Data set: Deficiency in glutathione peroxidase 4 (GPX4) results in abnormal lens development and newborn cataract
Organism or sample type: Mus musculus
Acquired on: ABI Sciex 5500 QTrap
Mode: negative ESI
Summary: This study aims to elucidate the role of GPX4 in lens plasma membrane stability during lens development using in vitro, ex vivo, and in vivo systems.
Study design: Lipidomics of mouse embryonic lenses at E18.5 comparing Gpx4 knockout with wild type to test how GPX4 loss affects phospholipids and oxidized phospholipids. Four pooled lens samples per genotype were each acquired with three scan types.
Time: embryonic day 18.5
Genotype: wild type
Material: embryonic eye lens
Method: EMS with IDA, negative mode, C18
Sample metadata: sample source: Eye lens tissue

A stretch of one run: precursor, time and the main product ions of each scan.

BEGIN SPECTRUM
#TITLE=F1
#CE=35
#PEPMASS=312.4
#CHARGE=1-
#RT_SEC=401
#MZ;Rel. Int.
312.5;100.0
294.2;6.1
292.4;25.3
276.6;18.2
272.4;45.5
263.9;25.3
263.5;20.2
252.3;16.2
247.8;43.4
232.9;13.1
224.0;4.0
208.6;33.3
206.4;33.3
204.1;4.0
199.4;17.2
195.9;6.1
188.3;48.5
183.4;38.4
182.4;28.3
181.2;12.1
180.2;9.1
176.2;8.1
170.3;15.1
168.7;30.3
158.3;21.2
146.9;6.1
142.1;7.1
140.6;17.2
END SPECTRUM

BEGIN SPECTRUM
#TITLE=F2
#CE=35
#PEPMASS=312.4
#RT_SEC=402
#MZ;Rel. Int.
275.1;10.8
272.4;64.9
263.6;43.2
244.2;21.6
230.6;100.0
214.8;8.1
184.2;8.1
169.0;64.9
137.9;21.6
END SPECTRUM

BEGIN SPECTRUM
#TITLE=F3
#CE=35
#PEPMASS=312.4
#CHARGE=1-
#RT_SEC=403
#MZ;Rel. Int.
312.3;71.7
292.4;16.7
276.2;46.7
272.7;11.7
272.2;21.7
264.4;25.0
263.8;45.0
254.3;11.7
252.3;45.0
244.4;25.0
231.4;18.3
228.7;6.7
228.2;10.0
226.6;38.3
224.2;6.7
216.3;18.3
206.1;16.7
188.7;63.3
185.2;6.7
184.3;100.0
183.3;56.6
182.3;53.3
180.4;13.3
178.6;16.7
166.3;60.0
154.4;11.7
116.0;20.0
END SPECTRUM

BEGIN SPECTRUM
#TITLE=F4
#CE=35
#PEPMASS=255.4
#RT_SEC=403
#MZ;Rel. Int.
255.6;30.8
234.6;68.3
215.0;6.7
214.3;25.0
211.4;7.7
210.5;32.7
206.2;16.3
194.8;7.7
194.3;16.3
190.8;7.7
188.0;11.5
186.2;100.0
174.4;18.3
172.6;9.6
170.5;72.1
166.4;15.4
152.5;22.1
152.1;23.1
147.5;7.7
142.3;17.3
128.3;13.5
END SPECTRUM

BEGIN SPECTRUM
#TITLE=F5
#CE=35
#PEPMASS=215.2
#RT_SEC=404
#MZ;Rel. Int.
199.1;4.4
194.5;27.9
157.1;15.3
156.4;100.0
155.4;72.7
154.3;22.4
130.4;14.8
END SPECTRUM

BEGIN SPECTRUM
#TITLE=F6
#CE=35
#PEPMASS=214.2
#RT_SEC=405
#MZ;Rel. Int.
157.6;6.9
156.3;4.6
155.4;100.0
END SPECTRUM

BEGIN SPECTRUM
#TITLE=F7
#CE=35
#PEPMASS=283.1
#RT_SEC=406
#MZ;Rel. Int.
264.4;30.8
262.4;69.2
254.8;9.9
254.3;11.0
242.3;86.8
238.6;25.3
234.5;20.9
232.3;16.5
222.5;68.1
220.6;31.9
216.4;100.0
210.6;19.8
202.3;22.0
200.4;15.4
198.4;73.6
196.3;30.8
194.4;46.1
180.2;16.5
178.2;23.1
174.6;17.6
164.2;5.5
160.9;16.5
152.2;12.1
150.4;18.7
130.4;19.8
END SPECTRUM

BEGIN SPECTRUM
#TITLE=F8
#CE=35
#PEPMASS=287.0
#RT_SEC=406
#MZ;Rel. Int.
266.2;21.2
246.1;12.4
240.5;19.6
232.3;57.2
226.2;4.4
218.4;8.4
216.4;7.2
214.1;8.8
206.6;9.2
182.1;14.4
178.2;10.0
164.4;6.0
154.8;4.0
132.4;100.0
116.4;10.0
112.2;12.4
END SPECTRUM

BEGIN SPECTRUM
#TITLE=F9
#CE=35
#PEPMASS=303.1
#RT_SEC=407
#MZ;Rel. Int.
284.3;7.1
282.4;23.7
274.2;7.1
262.4;15.2
256.5;24.8
254.6;5.3
242.5;11.7
239.2;6.0
238.4;33.0
234.5;15.6
222.3;28.4
220.8;10.6
218.2;4.3
214.7;13.8
198.4;15.9
196.3;100.0
194.5;10.3
178.3;4.6
170.4;12.4
154.5;48.2
END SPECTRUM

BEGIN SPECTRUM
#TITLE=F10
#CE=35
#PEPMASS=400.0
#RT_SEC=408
#MZ;Rel. Int.
381.3;84.2
379.4;47.4
363.6;14.5
359.5;31.6
340.6;47.4
339.4;44.7
335.5;22.4
331.5;13.2
321.7;9.2
319.4;100.0
313.4;13.2
311.3;6.6
303.7;21.1
299.4;35.5
297.3;21.1
254.6;84.2
250.4;27.6
248.0;5.3
186.3;13.2
171.4;18.4
165.4;30.3
163.1;21.1
162.4;32.9
158.3;39.5
142.0;28.9
END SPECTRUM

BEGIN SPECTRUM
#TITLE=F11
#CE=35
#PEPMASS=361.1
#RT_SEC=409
#MZ;Rel. Int.
342.5;33.6
340.5;93.8
322.5;9.3
320.4;85.9
318.5;15.7
316.4;20.5
314.6;21.4
312.5;20.9
301.3;14.3
300.3;100.0
298.2;12.1
297.5;8.1
292.4;6.2
280.3;19.8
278.2;9.3
276.3;9.3
274.2;7.6
272.2;6.7
260.4;10.0
256.5;10.5
254.3;8.6
252.6;10.0
236.4;7.4
235.4;8.3
210.3;10.2
178.3;10.5
176.9;7.1
174.3;12.9
END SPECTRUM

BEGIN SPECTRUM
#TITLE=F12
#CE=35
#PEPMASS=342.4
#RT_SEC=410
#MZ;Rel. Int.
342.4;100.0
324.5;10.0
323.5;7.3
322.4;41.2
321.5;8.1
313.9;2.1
306.7;5.1
302.5;41.4
301.4;8.7
299.5;5.1
295.5;13.0
281.5;29.4
278.5;7.9
262.4;5.3
258.3;3.0
254.2;2.3
239.4;25.4
238.4;32.2
236.3;10.2
230.1;6.8
216.2;2.1
214.8;5.1
197.3;19.4
196.6;12.8
171.4;5.3
END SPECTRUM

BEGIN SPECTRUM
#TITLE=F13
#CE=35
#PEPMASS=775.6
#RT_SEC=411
#MZ;Rel. Int.
775.7;29.1
735.6;10.6
731.0;10.6
715.2;100.0
694.9;10.6
674.2;8.5
673.7;9.9
595.4;8.5
554.4;8.5
531.9;7.1
498.6;15.6
494.6;7.1
490.3;7.1
474.5;11.3
471.5;14.2
418.8;17.7
416.4;12.8
408.5;7.1
405.7;26.2
404.6;15.6
390.7;24.1
372.2;14.2
354.6;10.6
351.4;12.8
338.4;12.8
320.8;17.0
302.3;19.2
152.2;18.4
END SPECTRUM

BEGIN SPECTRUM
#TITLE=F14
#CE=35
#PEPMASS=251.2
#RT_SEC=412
#MZ;Rel. Int.
232.5;22.5
230.4;100.0
222.4;46.7
214.4;7.1
210.4;64.5
206.9;8.3
206.3;25.5
202.3;7.7
191.0;8.9
190.4;17.8
186.4;21.3
182.2;46.2
179.2;12.4
178.6;65.1
178.2;11.2
166.4;9.5
158.4;13.0
148.2;11.2
146.2;4.7
122.4;8.9
118.2;7.1
END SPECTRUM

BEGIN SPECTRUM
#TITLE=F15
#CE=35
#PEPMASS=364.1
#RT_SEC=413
#MZ;Rel. Int.
345.5;22.6
343.5;100.0
323.5;55.2
320.0;6.7
317.6;19.2
303.5;69.4
301.3;6.4
287.7;6.4
277.3;6.7
259.5;19.9
257.3;9.1
239.4;19.9
231.8;5.1
220.2;6.7
211.5;12.8
207.0;4.4
191.4;16.8
165.2;7.1
162.3;15.5
150.4;13.8
147.4;13.5
144.2;22.6
130.3;12.8
126.4;14.1
118.4;11.8
END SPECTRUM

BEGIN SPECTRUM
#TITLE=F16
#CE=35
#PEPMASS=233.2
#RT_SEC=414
#MZ;Rel. Int.
214.4;100.0
213.6;6.0
212.3;14.4
186.3;13.9
172.3;8.5
147.4;7.5
144.4;6.0
128.3;12.9
116.2;6.5
END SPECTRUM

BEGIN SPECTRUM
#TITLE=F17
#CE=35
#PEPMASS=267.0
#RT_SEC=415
#MZ;Rel. Int.
247.0;26.7
246.3;100.0
238.4;46.7
228.4;23.3
226.5;73.4
222.2;33.3
218.4;26.7
206.9;13.3
206.4;90.0
205.9;20.0
202.4;46.7
198.6;20.0
186.2;43.4
184.4;33.3
182.7;20.0
182.2;43.4
179.2;13.3
178.1;93.4
170.7;30.0
164.7;13.3
162.6;63.4
162.1;26.7
160.1;70.0
150.2;10.0
143.8;16.7
130.2;50.0
120.4;20.0
END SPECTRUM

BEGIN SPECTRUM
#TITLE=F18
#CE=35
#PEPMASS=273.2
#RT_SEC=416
#MZ;Rel. Int.
273.5;12.3
254.5;23.8
252.5;72.3
244.2;6.9
232.4;100.0
228.4;30.0
226.5;24.6
214.0;7.7
212.5;52.3
208.4;84.6
204.4;28.5
194.2;36.9
192.4;43.1
189.3;15.4
188.4;30.8
186.5;19.2
180.2;13.1
172.2;4.6
170.3;41.5
168.3;76.2
148.2;11.5
119.9;6.9
END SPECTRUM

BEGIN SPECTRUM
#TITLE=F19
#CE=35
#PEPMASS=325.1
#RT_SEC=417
#MZ;Rel. Int.
306.2;15.8
304.4;100.0
284.4;28.0
278.8;9.2
276.4;10.0
264.4;20.6
260.3;16.1
256.3;5.5
240.4;14.0
221.0;6.9
220.4;30.1
216.4;5.3
208.1;5.8
196.4;11.1
194.2;7.1
182.3;4.7
176.2;5.5
170.3;22.2
168.4;4.7
162.4;5.8
130.3;5.5
112.4;8.7
END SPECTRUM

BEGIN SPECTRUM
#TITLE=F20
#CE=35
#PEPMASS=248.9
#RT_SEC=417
#MZ;Rel. Int.
230.2;9.0
228.4;100.0
220.2;18.0
208.5;29.5
204.5;21.8
188.6;14.1
164.8;18.0
163.0;7.7
160.3;30.8
132.3;43.6
116.2;18.0
END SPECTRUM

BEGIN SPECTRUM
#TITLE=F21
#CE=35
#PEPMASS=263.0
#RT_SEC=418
#MZ;Rel. Int.
263.1;42.2
242.4;100.0
234.6;13.6
222.4;88.3
218.4;8.4
216.5;20.8
214.5;38.3
204.4;7.8
202.2;19.5
200.4;13.0
198.4;32.5
194.6;12.3
182.4;46.1
178.4;16.2
176.4;7.8
172.6;13.0
166.2;8.4
162.1;7.8
156.2;27.3
154.9;5.8
154.3;7.1
END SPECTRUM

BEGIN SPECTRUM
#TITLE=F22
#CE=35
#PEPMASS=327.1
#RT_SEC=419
#MZ;Rel. Int.
327.5;6.2
306.5;100.0
298.2;16.2
286.4;25.9
282.3;15.9
280.5;20.3
278.1;8.1
266.4;31.9
262.5;13.5
258.3;4.9
246.4;18.9
244.5;6.8
242.9;6.5
242.3;62.4
238.2;11.9
225.0;6.5
222.4;11.1
218.4;9.7
206.2;4.9
202.5;5.7
200.4;5.7
198.4;8.9
194.5;11.1
182.5;7.0
153.9;20.0
END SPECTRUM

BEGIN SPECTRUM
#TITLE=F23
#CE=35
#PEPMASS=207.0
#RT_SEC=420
#MZ;Rel. Int.
186.4;92.2
179.2;15.5
178.3;58.9
166.9;14.9
166.2;35.7
162.4;100.0
158.2;10.7
136.3;25.0
121.8;11.3
118.5;26.8
END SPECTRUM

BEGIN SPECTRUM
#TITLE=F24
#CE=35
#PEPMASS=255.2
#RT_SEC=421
#MZ;Rel. Int.
236.7;13.9
234.6;27.9
234.1;9.7
214.5;39.4
210.5;45.5
208.3;12.7
206.2;18.8
194.5;18.2
192.8;15.2
192.3;20.6
190.3;24.2
186.2;14.6
172.5;17.6
170.5;100.0
164.8;15.2
158.3;26.6
152.7;13.3
152.2;12.1
146.3;24.2
142.2;35.1
134.3;10.9
132.1;8.5
END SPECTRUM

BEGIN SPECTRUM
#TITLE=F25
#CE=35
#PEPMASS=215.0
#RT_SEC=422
#MZ;Rel. Int.
196.4;23.1
194.9;6.0
171.0;14.3
157.5;21.1
156.3;77.7
155.3;33.5
154.2;100.0
152.5;28.3
136.3;25.9
END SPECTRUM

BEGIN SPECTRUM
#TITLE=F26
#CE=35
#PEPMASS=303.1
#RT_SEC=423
#MZ;Rel. Int.
256.4;16.0
238.4;25.7
196.3;100.0
154.3;52.9
END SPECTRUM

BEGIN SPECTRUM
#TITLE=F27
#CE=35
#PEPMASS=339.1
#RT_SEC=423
#MZ;Rel. Int.
320.6;9.2
318.4;49.8
298.2;51.3
294.3;4.6
294.0;5.4
292.3;6.5
278.5;14.6
258.7;7.3
238.0;9.2
235.5;27.2
232.4;19.9
220.5;22.6
214.1;14.2
204.5;8.8
192.8;5.7
186.5;8.0
182.2;9.2
164.6;12.6
162.5;100.0
144.4;5.7
120.3;11.1
END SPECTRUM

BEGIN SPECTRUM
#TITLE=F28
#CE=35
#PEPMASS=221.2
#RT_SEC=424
#MZ;Rel. Int.
221.3;29.6
200.3;6.9
192.5;36.9
180.4;26.1
175.1;14.3
174.3;29.1
172.4;9.8
162.6;8.4
160.6;6.9
156.4;100.0
154.3;74.4
132.6;10.8
124.2;7.4
120.4;6.4
106.2;14.8
104.3;6.9
END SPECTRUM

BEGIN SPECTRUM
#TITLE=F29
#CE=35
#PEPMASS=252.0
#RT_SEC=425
#MZ;Rel. Int.
231.5;7.2
223.5;39.8
213.4;13.3
207.8;26.5
193.4;12.1
192.2;18.1
181.3;14.5
180.1;32.5
179.3;33.7
178.3;14.5
160.3;100.0
150.4;32.5
146.2;9.6
136.2;39.8
END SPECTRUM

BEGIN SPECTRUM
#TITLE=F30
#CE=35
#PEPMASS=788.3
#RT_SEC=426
#MZ;Rel. Int.
788.3;7.0
701.1;26.9
436.6;100.0
434.6;22.4
418.7;99.6
416.6;23.1
284.0;5.2
282.6;46.9
280.6;13.3
152.2;20.3
END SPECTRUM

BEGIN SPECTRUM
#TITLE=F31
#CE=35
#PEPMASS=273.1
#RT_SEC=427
#MZ;Rel. Int.
252.5;100.0
244.2;33.9
232.5;98.0
226.6;22.6
214.5;33.9
212.8;30.2
212.0;7.5
208.2;49.0
206.1;47.1
204.3;26.4
192.4;7.5
188.4;5.7
182.3;7.5
176.3;18.9
170.5;49.0
168.5;60.3
164.5;22.6
146.6;15.1
142.5;30.2
128.2;20.7
END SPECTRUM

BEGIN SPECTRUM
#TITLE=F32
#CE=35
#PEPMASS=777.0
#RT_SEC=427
#MZ;Rel. Int.
776.8;100.0
756.8;31.6
717.2;47.4
696.6;49.1
676.5;56.2
630.7;26.3
616.5;38.6
592.7;79.0
588.6;38.6
572.5;63.1
546.3;28.1
526.6;42.1
521.2;26.3
508.9;28.1
496.5;24.6
486.5;38.6
482.4;29.8
478.7;26.3
470.5;38.6
452.4;49.1
448.5;98.2
442.9;28.1
438.5;45.6
434.6;31.6
422.5;24.6
392.4;28.1
334.4;24.6
306.6;66.7
END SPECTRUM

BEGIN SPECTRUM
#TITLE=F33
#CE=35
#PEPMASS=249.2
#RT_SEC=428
#MZ;Rel. Int.
228.3;100.0
220.7;9.4
208.2;34.9
204.4;34.9
188.3;17.9
184.5;12.3
182.3;10.4
168.3;9.4
164.4;44.4
158.0;6.6
148.1;17.0
144.3;34.0
140.3;27.4
END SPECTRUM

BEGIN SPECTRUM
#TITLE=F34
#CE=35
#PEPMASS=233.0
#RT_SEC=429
#MZ;Rel. Int.
233.3;18.7
214.8;6.0
214.2;100.0
212.3;16.9
192.4;7.2
186.6;21.7
145.2;7.2
130.3;13.3
END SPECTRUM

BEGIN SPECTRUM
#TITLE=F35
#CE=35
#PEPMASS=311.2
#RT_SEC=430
#MZ;Rel. Int.
292.3;90.5
290.5;89.8
282.6;34.8
274.2;100.0
270.5;41.3
266.4;27.5
262.3;14.5
250.5;60.1
246.5;37.6
245.9;10.1
244.5;11.6
243.4;23.9
242.4;13.0
230.3;13.0
226.3;37.6
223.3;6.5
221.8;13.0
214.2;11.6
206.4;21.0
204.5;18.1
194.3;17.4
186.2;38.4
168.1;4.3
159.0;19.6
137.3;15.2
END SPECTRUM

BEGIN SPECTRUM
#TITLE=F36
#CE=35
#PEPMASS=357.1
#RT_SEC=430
#MZ;Rel. Int.
338.6;22.8
336.8;5.0
336.3;23.3
318.4;10.4
316.5;100.0
312.5;14.4
310.4;17.3
296.1;19.8
292.1;11.9
290.2;5.4
287.9;5.4
273.8;4.5
270.6;16.3
268.3;11.9
266.5;20.8
252.3;10.4
233.0;5.0
232.3;21.8
210.2;7.4
208.4;16.8
202.6;17.3
193.3;10.9
171.5;13.4
168.2;7.4
162.5;36.1
160.4;11.9
154.2;25.2
120.2;16.8
END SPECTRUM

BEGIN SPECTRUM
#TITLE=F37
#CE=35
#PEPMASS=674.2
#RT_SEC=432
#MZ;Rel. Int.
653.7;79.5
633.5;74.3
593.6;61.5
589.5;28.2
553.5;47.4
541.4;28.2
529.5;64.1
506.7;53.8
503.7;29.5
489.5;46.1
473.6;46.1
472.7;100.0
465.4;47.4
429.5;73.1
427.4;38.5
411.1;53.8
400.6;28.2
397.4;42.3
383.7;39.7
382.4;35.9
376.3;28.2
356.5;60.3
355.5;33.3
347.6;32.0
340.5;28.2
317.5;34.6
297.8;33.3
284.7;35.9
END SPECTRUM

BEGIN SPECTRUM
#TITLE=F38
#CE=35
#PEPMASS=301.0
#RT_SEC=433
#MZ;Rel. Int.
301.3;17.6
280.5;97.0
273.0;12.2
272.3;22.1
260.4;55.0
254.5;80.2
252.3;26.7
241.0;16.0
240.3;100.0
236.3;66.4
232.3;69.5
220.3;29.0
216.5;49.7
212.8;13.7
200.8;21.4
199.1;10.7
198.3;24.4
197.4;18.3
196.2;88.5
194.3;48.9
192.2;12.2
176.3;27.5
170.2;17.6
166.5;16.0
156.3;29.8
154.2;10.7
146.3;15.3
116.0;25.2
END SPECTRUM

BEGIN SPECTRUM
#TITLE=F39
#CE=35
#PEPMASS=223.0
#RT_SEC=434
#MZ;Rel. Int.
204.6;8.2
202.4;75.4
194.3;21.5
182.4;100.0
178.4;47.7
176.6;5.1
174.4;24.1
165.2;5.1
162.1;11.3
158.5;34.4
155.2;10.8
154.5;48.2
138.0;17.4
128.3;5.1
120.2;12.3
116.3;19.0
112.3;5.1
END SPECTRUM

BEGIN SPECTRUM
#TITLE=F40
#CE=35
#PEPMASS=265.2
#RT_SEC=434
#MZ;Rel. Int.
265.5;50.0
244.4;100.0
224.6;6.2
220.2;4.7
216.2;73.5
205.0;18.8
204.2;36.0
200.2;21.9
183.8;6.2
182.3;23.4
178.9;9.4
176.4;76.7
172.4;12.5
160.3;6.2
150.1;6.2
140.0;18.8
136.3;21.9
132.4;37.5
122.4;42.2
112.3;10.9
110.4;64.1
109.3;76.7
END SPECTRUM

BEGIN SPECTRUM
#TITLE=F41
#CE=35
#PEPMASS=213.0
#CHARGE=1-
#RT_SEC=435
#MZ;Rel. Int.
198.1;18.9
197.3;100.0
172.3;9.9
168.5;6.7
164.4;4.5
136.5;4.8
128.1;5.1
END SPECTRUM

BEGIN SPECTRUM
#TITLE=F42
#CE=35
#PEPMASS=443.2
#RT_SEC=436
#MZ;Rel. Int.
422.4;100.0
402.4;69.2
400.4;12.2
394.5;16.0
382.6;69.8
374.2;12.2
362.5;60.9
358.5;55.7
354.5;22.4
352.4;26.3
342.4;41.0
338.4;20.5
336.4;16.7
334.4;15.4
332.5;17.3
330.5;15.4
322.2;33.3
320.6;21.1
318.4;39.7
316.4;45.5
314.5;41.0
310.7;45.5
302.3;31.4
298.3;32.7
238.3;15.4
222.1;11.5
218.3;12.8
146.1;12.2
END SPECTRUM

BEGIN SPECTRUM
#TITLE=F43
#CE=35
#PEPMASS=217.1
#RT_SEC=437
#MZ;Rel. Int.
198.1;25.0
196.4;100.0
189.6;21.2
172.4;92.3
171.1;42.3
170.4;44.3
166.5;25.0
156.8;30.8
156.2;46.2
148.5;63.5
136.8;42.3
132.6;34.6
126.4;17.3
104.2;7.7
END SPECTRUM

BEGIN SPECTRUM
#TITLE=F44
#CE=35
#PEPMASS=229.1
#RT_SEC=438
#MZ;Rel. Int.
210.4;19.9
208.4;100.0
188.4;58.4
184.6;16.9
182.5;33.1
180.3;51.8
170.5;15.1
168.3;21.7
166.3;12.0
164.3;31.3
160.4;19.9
146.5;14.5
142.2;30.7
140.2;19.9
138.3;7.2
136.2;10.2
130.0;7.2
END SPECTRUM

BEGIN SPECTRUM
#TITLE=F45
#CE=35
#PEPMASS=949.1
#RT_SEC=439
#MZ;Rel. Int.
948.8;60.0
764.7;33.3
744.7;73.3
742.6;53.3
724.8;40.0
704.5;36.7
693.3;33.3
684.6;66.7
666.9;40.0
664.5;70.0
662.7;60.0
652.6;33.3
628.7;90.0
580.3;100.0
576.8;83.3
526.7;33.3
520.5;53.3
502.8;46.7
474.4;86.7
466.5;63.3
446.6;43.3
420.2;46.7
374.6;40.0
366.5;46.7
340.6;33.3
338.5;40.0
314.3;70.0
304.5;100.0
END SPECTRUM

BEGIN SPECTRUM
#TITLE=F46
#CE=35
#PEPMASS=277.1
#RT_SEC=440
#MZ;Rel. Int.
258.4;16.0
256.4;68.0
236.3;32.6
232.3;28.2
228.3;9.4
226.1;6.6
216.4;46.4
213.6;42.6
212.3;14.9
208.4;6.6
193.3;4.4
192.5;100.0
191.0;26.0
188.4;7.7
172.6;8.8
164.6;6.6
132.4;6.6
END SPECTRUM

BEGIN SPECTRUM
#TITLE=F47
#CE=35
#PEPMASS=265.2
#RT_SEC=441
#MZ;Rel. Int.
265.4;5.4
246.5;43.8
244.5;100.0
224.3;17.9
219.8;13.4
216.5;24.1
204.3;54.5
196.5;8.0
184.4;11.6
178.3;17.0
176.5;10.7
166.2;8.0
158.3;8.9
156.4;24.1
122.5;20.5
112.2;41.1
110.5;15.2
109.1;43.8
END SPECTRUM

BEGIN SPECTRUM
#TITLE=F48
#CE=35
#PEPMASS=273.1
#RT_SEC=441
#MZ;Rel. Int.
254.0;10.4
252.4;92.5
244.2;20.1
232.4;100.0
228.3;32.8
226.4;22.4
214.2;16.4
208.4;51.5
204.4;20.1
192.2;17.9
188.4;11.9
180.4;14.9
174.2;7.5
170.2;61.9
168.4;36.5
166.4;23.1
162.4;14.9
156.7;16.4
142.2;20.9
140.4;13.4
END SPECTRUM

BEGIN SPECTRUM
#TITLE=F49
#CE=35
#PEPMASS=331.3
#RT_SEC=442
#MZ;Rel. Int.
331.5;20.6
312.8;9.1
312.0;4.7
311.3;9.8
310.5;100.0
302.9;16.3
290.3;60.1
282.9;5.1
270.3;15.6
267.1;8.7
262.5;9.8
250.4;10.5
246.6;20.3
244.3;8.3
242.5;20.6
228.4;8.3
227.2;9.8
226.4;15.6
224.5;15.2
216.3;26.1
210.4;8.0
208.5;13.4
202.4;12.3
198.3;8.7
195.9;30.4
188.9;8.7
186.4;14.5
154.4;8.3
END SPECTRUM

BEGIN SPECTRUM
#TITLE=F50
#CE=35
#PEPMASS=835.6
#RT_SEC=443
#MZ;Rel. Int.
835.7;73.5
683.1;29.4
662.7;29.4
589.7;41.2
587.5;23.5
571.6;29.4
563.7;29.4
551.2;29.4
542.4;29.4
540.5;29.4
526.0;35.3
520.7;100.0
491.4;35.3
489.5;29.4
469.5;29.4
461.4;32.3
459.5;35.3
458.4;20.6
436.7;41.2
424.3;17.7
422.6;61.8
419.4;23.5
418.4;29.4
408.3;17.7
400.5;20.6
350.6;70.6
327.6;44.1
318.5;35.3
END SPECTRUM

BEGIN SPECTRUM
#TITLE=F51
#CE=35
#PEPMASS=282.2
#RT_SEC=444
#MZ;Rel. Int.
282.6;42.1
261.4;63.2
241.4;36.8
238.1;26.3
235.3;28.9
222.3;10.5
221.4;34.2
216.5;7.9
215.2;7.9
193.4;79.0
192.6;28.9
182.3;31.6
181.2;36.8
180.5;21.0
177.7;15.8
173.2;31.6
171.5;100.0
166.3;55.3
161.1;15.8
150.3;13.2
147.4;21.0
END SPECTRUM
